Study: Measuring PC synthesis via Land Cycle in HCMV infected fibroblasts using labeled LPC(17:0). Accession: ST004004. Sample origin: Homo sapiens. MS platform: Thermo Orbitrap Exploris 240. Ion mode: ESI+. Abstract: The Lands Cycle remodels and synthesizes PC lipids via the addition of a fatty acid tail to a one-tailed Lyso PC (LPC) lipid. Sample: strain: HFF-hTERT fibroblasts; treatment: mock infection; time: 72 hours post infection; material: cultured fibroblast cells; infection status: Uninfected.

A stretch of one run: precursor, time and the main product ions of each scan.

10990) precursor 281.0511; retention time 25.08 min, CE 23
62.074(0.22)
166.130(0.21)
202.078(1.00)
206.083(0.22)
228.965(0.24)
281.051(0.52)

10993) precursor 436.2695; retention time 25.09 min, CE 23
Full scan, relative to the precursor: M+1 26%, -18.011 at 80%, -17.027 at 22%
95.057(0.18)
102.079(0.17)
202.078(1.00)
223.984(0.18)
228.964(0.20)
295.311(0.18)
370.896(0.17)
403.755(0.20)

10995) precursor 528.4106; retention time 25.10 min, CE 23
64.926(0.18)
112.033(0.20)
189.120(0.23)
202.078(1.00)
228.970(0.23)
322.777(0.22)

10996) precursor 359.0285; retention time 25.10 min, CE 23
53.056(0.19)
58.080(0.21)
107.058(0.22)
126.153(0.21)
197.058(0.27)
202.078(1.00)
225.845(0.22)
228.968(0.26)
301.184(0.22)
321.950(0.21)

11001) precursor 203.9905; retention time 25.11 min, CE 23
49.042(0.13)
94.988(0.17)
101.092(0.13)
203.991(1.00)

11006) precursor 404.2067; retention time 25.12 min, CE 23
98.043(0.53)
151.196(0.56)
171.883(0.50)
224.835(0.60)
228.967(1.00)
275.216(0.67)

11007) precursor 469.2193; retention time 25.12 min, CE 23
61.054(0.27)
63.018(0.24)
101.912(0.32)
130.024(0.25)
139.014(0.24)
157.808(0.28)
202.089(0.55)
228.969(0.43)
247.764(0.34)
250.163(0.26)
469.219(1.00)

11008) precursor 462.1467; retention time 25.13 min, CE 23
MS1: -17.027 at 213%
67.217(0.93)
88.978(1.00)
91.393(0.86)
101.454(0.81)
105.420(0.79)
117.739(0.85)
120.299(0.76)
162.160(0.71)
210.228(0.75)
216.296(0.83)

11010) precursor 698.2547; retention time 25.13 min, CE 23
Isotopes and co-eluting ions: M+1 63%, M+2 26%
92.863(1.00)
101.116(0.90)
166.129(0.92)
187.981(0.81)
255.777(0.95)

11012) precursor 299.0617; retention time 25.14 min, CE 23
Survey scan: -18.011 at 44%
99.994(0.18)
153.140(0.18)
184.038(0.18)
202.089(0.35)
217.046(0.18)
225.127(0.41)
228.955(0.37)
228.971(1.00)

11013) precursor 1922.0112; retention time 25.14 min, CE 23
165.353(0.55)
202.089(1.00)
232.311(0.49)
277.508(0.55)
447.461(0.54)
556.479(0.49)
632.916(0.48)
633.031(0.48)
1008.368(0.56)
1811.808(0.52)

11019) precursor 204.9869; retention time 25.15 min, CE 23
51.964(0.13)
67.092(0.15)
74.085(0.11)
132.117(0.11)
146.813(0.12)
204.987(1.00)

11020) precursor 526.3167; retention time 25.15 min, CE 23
88.978(1.00)
92.014(0.86)
98.901(0.96)
110.022(0.78)
290.716(0.82)
435.485(0.96)

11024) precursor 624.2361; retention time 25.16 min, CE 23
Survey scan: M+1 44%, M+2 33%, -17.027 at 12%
102.028(0.53)
121.852(0.51)
202.089(1.00)
349.812(0.71)
576.797(0.59)

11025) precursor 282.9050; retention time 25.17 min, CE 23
108.114(0.87)
175.040(0.77)
228.965(0.92)
245.934(1.00)

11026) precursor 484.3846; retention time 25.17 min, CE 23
204.172(0.87)
214.943(0.71)
361.787(1.00)
381.328(0.85)
393.128(0.79)
472.458(0.95)

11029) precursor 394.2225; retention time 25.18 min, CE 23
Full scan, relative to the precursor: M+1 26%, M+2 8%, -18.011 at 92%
63.970(0.66)
88.978(0.78)
110.055(0.58)
202.089(1.00)
219.062(0.57)
228.965(0.94)
382.898(0.62)

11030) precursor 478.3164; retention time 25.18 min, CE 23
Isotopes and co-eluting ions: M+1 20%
56.915(0.45)
202.066(0.92)
202.089(0.95)
228.966(1.00)

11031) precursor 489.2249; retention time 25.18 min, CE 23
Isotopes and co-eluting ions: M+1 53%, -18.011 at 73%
79.951(0.05)
305.167(0.05)
310.163(0.05)
489.225(1.00)

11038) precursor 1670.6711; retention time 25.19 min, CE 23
150.152(0.88)
191.522(0.91)
330.747(0.90)
775.848(0.93)
884.144(0.92)
1020.125(0.92)
1050.054(1.00)

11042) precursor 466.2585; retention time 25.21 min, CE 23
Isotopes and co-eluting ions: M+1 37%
53.932(0.19)
54.014(0.18)
59.081(0.19)
171.198(0.20)
202.089(0.37)
228.966(1.00)

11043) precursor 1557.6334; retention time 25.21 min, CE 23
228.171(0.71)
228.968(0.92)
321.278(0.67)
519.599(0.85)
591.564(0.76)
818.137(0.84)
885.726(0.87)
920.807(0.84)
1106.301(0.82)
1498.818(1.00)

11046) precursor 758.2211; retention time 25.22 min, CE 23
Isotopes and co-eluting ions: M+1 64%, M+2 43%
149.045(0.15)
167.056(0.06)
202.089(0.10)
221.084(0.15)
228.968(0.09)
239.095(0.22)
281.051(0.40)
295.102(0.07)
299.062(1.00)
299.082(0.07)
341.017(0.10)
355.070(0.36)
359.028(0.38)
415.037(0.37)
429.088(0.59)
492.700(0.06)
502.515(0.06)
503.107(0.49)

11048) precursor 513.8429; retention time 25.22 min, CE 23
64.947(0.15)
73.933(0.16)
116.004(0.15)
202.089(0.31)
209.073(0.16)
228.966(1.00)
305.728(0.17)
334.366(0.15)

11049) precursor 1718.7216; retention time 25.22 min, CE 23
168.245(0.54)
195.182(0.46)
202.089(1.00)
205.098(0.49)
222.827(0.46)
228.964(0.67)
254.505(0.49)
267.688(0.44)
295.630(0.55)
359.148(0.48)
524.332(0.55)
855.041(0.56)

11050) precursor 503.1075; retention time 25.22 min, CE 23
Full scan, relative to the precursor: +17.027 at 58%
76.898(0.33)
121.007(0.35)
149.045(0.38)
228.036(0.41)
228.971(0.37)
237.878(0.40)
281.051(0.53)
299.062(1.00)
349.923(0.40)
391.904(0.49)
415.037(0.91)
485.464(0.39)
486.478(0.38)

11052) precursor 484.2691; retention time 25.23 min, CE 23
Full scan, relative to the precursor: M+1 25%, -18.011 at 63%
55.052(0.26)
60.905(0.25)
90.886(0.26)
104.109(0.23)
141.188(0.27)
160.141(0.29)
215.266(0.31)
245.764(0.26)
305.702(0.25)
435.301(0.26)
484.274(1.00)

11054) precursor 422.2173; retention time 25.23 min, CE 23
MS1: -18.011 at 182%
141.893(0.60)
160.012(0.59)
161.205(0.55)
202.089(1.00)
228.968(0.76)
341.857(0.46)
414.710(0.50)

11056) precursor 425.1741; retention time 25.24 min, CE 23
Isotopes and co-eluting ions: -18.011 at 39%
62.992(0.38)
83.054(0.40)
88.002(0.45)
88.978(0.41)
172.823(0.42)
410.130(0.36)
425.175(1.00)

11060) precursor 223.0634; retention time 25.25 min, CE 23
68.897(0.18)
106.928(0.23)
202.066(0.45)
223.064(1.00)

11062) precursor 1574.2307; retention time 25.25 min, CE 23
151.168(0.66)
158.278(0.78)
188.670(0.64)
202.066(0.90)
202.089(1.00)
203.717(0.68)
203.879(0.67)
228.966(0.68)
248.096(0.73)
446.544(0.63)
468.218(0.64)
719.266(0.73)
945.674(0.75)
950.753(0.83)
1112.812(0.70)
1294.439(0.65)
1303.799(0.85)
1362.858(0.72)

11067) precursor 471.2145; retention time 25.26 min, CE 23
84.941(0.22)
87.112(0.20)
120.929(0.18)
160.959(0.22)
224.039(0.19)
228.919(0.23)
228.963(0.87)
336.894(0.22)
343.789(0.23)
438.895(0.27)
471.213(1.00)

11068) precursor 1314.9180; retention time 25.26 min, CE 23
154.111(0.50)
167.887(0.47)
202.089(1.00)
315.836(0.53)
386.177(0.56)
805.593(0.58)
1284.490(0.50)
1312.101(0.59)

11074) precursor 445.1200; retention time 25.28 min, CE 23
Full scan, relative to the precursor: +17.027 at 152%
60.948(0.83)
70.936(0.88)
76.673(0.89)
82.730(0.83)
103.635(0.89)
136.499(1.00)
152.291(0.74)
152.485(0.81)
184.571(0.78)
187.467(0.85)
219.493(0.76)
233.826(0.77)

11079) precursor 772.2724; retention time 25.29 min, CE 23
80.898(0.68)
81.004(0.85)
81.066(1.00)
98.068(0.70)
106.118(0.74)
221.892(0.71)
304.212(0.88)
389.150(0.81)

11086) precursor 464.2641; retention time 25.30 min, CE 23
57.964(0.76)
73.074(0.85)
79.909(0.78)
90.001(0.73)
90.017(0.86)
96.930(0.72)
111.965(0.99)
135.112(0.80)
144.999(0.79)
181.036(0.88)
194.210(0.81)
275.973(0.89)
277.322(0.90)
308.012(0.75)
318.215(0.84)
366.796(0.88)
403.062(1.00)

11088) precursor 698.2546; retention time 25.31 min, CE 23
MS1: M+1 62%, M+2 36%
88.978(0.61)
151.805(0.47)
202.089(1.00)
295.103(0.70)
369.122(0.62)
475.498(0.47)

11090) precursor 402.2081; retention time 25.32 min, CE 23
56.819(0.96)
140.472(0.91)
357.389(0.93)
390.614(1.00)

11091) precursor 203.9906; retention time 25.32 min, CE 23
73.103(0.16)
147.913(0.16)
203.991(1.00)

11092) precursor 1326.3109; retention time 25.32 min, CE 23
202.077(1.00)
228.026(0.22)
387.862(0.21)
723.026(0.21)
902.987(0.21)
951.351(0.23)

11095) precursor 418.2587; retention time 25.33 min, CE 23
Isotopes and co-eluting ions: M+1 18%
52.982(0.15)
124.088(0.16)
202.078(1.00)
239.083(0.19)
274.141(0.14)
358.659(0.16)
412.217(0.15)

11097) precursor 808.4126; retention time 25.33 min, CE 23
92.021(0.15)
121.961(0.14)
124.860(0.18)
166.104(0.14)
167.957(0.14)
202.078(1.00)
203.086(0.23)
204.887(0.14)
357.726(0.15)
401.749(0.14)
483.709(0.15)

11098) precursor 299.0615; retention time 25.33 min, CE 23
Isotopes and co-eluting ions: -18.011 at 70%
77.963(0.17)
146.055(0.14)
170.870(0.14)
202.078(1.00)
202.801(0.15)
225.127(0.18)
299.062(0.21)

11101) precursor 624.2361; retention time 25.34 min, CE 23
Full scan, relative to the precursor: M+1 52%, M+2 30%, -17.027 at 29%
105.119(0.26)
202.078(1.00)
210.043(0.17)
274.103(0.17)
456.675(0.20)

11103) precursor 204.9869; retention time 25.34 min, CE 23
51.016(0.10)
88.978(0.18)
134.989(0.10)
202.078(0.89)
204.987(1.00)

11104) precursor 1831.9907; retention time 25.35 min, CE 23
202.077(1.00)
221.715(0.21)
464.693(0.19)
498.142(0.21)
616.782(0.21)
1103.218(0.21)

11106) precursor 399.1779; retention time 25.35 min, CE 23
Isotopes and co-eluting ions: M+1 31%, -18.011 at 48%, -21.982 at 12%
59.087(0.02)
67.012(0.02)
105.008(0.02)
202.078(0.14)
228.968(0.03)
266.231(0.03)
315.946(0.02)
399.178(1.00)

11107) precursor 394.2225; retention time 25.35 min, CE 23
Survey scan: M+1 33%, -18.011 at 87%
84.954(0.28)
202.078(1.00)
228.965(0.35)
329.092(0.22)
336.784(0.31)
373.091(0.24)

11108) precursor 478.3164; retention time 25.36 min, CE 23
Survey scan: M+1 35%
57.964(0.17)
88.978(0.19)
97.056(0.17)
202.078(1.00)
203.084(0.18)

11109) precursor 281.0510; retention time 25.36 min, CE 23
93.105(0.14)
186.030(0.16)
202.078(1.00)
218.914(0.13)
228.962(0.71)
228.978(0.25)
231.194(0.14)
281.051(0.47)

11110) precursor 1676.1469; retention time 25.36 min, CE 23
150.726(0.23)
202.078(1.00)
203.381(0.21)
216.584(0.25)
285.683(0.24)
346.566(0.26)
640.243(0.24)

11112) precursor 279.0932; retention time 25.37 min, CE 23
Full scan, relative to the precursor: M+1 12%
51.025(0.04)
54.985(0.04)
122.071(0.04)
147.915(0.04)
174.018(0.04)
228.967(0.08)
279.093(1.00)

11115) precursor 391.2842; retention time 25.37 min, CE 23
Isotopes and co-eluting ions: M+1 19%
58.912(0.88)
103.881(1.00)
127.114(0.73)
346.363(0.74)
347.313(0.76)

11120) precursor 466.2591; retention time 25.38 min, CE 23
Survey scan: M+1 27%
202.089(1.00)
279.015(0.55)
313.125(0.47)
401.145(0.50)

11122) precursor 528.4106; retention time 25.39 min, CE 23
75.032(0.51)
91.909(0.44)
178.782(0.45)
186.972(0.50)
189.158(0.48)
202.089(1.00)
209.037(0.44)
274.744(0.43)
318.054(0.54)
362.830(0.48)
365.927(0.45)

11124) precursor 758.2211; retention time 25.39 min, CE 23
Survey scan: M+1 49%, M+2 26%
80.948(0.07)
149.045(0.08)
171.142(0.05)
221.084(0.16)
225.043(0.08)
228.966(0.07)
239.095(0.18)
281.051(0.32)
299.061(1.00)
300.062(0.05)
313.115(0.06)
341.019(0.05)
355.069(0.29)
359.028(0.30)
415.037(0.39)
429.088(0.55)
475.004(0.06)
503.106(0.46)

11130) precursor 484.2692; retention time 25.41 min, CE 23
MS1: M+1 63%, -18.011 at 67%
61.021(0.33)
84.012(0.33)
88.978(0.38)
94.080(0.33)
119.925(0.40)
318.247(0.42)
367.691(0.36)
484.276(1.00)

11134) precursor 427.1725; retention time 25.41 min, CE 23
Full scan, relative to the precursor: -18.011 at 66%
170.946(0.23)
210.997(0.22)
254.790(0.22)
427.171(1.00)

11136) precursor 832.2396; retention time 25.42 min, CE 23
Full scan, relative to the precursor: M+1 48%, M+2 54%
104.859(0.09)
221.085(0.12)
228.969(0.10)
239.095(0.18)
281.051(0.10)
296.957(0.08)
299.062(0.19)
355.070(1.00)
359.029(0.12)
415.040(0.16)
429.090(0.25)
503.107(0.20)
761.756(0.09)

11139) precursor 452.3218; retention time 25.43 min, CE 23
88.978(0.94)
90.968(1.00)
110.928(0.94)
176.187(0.98)
237.184(0.92)
403.689(0.88)
446.039(0.88)

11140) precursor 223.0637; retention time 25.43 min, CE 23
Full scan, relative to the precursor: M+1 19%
51.028(0.19)
179.997(0.15)
223.063(1.00)

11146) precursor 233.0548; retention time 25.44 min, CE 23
63.955(0.13)
87.956(0.15)
107.920(0.14)
124.070(0.14)
233.054(1.00)

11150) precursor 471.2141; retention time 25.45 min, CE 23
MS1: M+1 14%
88.978(0.17)
124.092(0.13)
186.933(0.14)
208.884(0.15)
246.954(0.14)
471.215(1.00)

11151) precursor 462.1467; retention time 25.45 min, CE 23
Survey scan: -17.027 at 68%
181.054(0.81)
228.965(1.00)
348.327(0.81)
439.519(0.75)
452.338(0.73)

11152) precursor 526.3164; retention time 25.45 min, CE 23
59.920(0.47)
172.870(0.48)
183.087(0.43)
202.089(1.00)
274.700(0.62)
410.910(0.53)

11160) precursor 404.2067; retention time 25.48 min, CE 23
66.607(0.71)
83.259(0.70)
112.988(1.00)
129.431(0.73)
129.762(0.71)
183.500(0.81)
194.667(0.70)
228.959(0.88)
329.617(0.70)
368.771(0.83)

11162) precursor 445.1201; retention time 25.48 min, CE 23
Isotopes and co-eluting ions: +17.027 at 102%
88.979(0.58)
202.089(1.00)
228.971(0.60)
334.227(0.60)
368.887(0.54)

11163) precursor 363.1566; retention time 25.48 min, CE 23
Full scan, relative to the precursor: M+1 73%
147.991(0.14)
153.996(0.15)
184.783(0.12)
193.899(0.14)
202.130(0.14)
228.968(0.27)
283.160(0.15)
349.362(0.12)
363.156(1.00)

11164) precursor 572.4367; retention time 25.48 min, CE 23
78.945(0.71)
88.978(1.00)
89.060(0.92)
193.151(0.70)

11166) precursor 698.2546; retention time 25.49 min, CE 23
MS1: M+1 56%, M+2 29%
78.030(0.71)
81.953(0.79)
102.003(0.78)
109.856(0.75)
135.145(0.73)
217.043(0.73)
235.816(0.82)
364.214(1.00)
366.829(0.72)
469.992(0.88)
501.881(0.69)
504.775(0.81)
606.195(0.72)

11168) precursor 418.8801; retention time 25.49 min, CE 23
96.907(0.37)
202.089(0.67)
228.965(1.00)
315.096(0.44)
384.743(0.36)

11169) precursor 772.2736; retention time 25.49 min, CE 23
80.948(1.00)
290.963(0.82)
348.349(0.80)
364.062(0.82)

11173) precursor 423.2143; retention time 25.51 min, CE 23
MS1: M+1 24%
73.944(0.05)
88.978(0.05)
153.825(0.06)
228.966(0.07)
274.079(0.05)
293.766(0.05)
297.010(0.06)
335.085(0.07)
413.844(0.06)
423.214(1.00)

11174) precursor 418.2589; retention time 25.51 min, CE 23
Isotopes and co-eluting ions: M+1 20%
90.065(0.82)
228.964(1.00)
255.890(0.97)
258.997(0.88)
350.892(0.91)
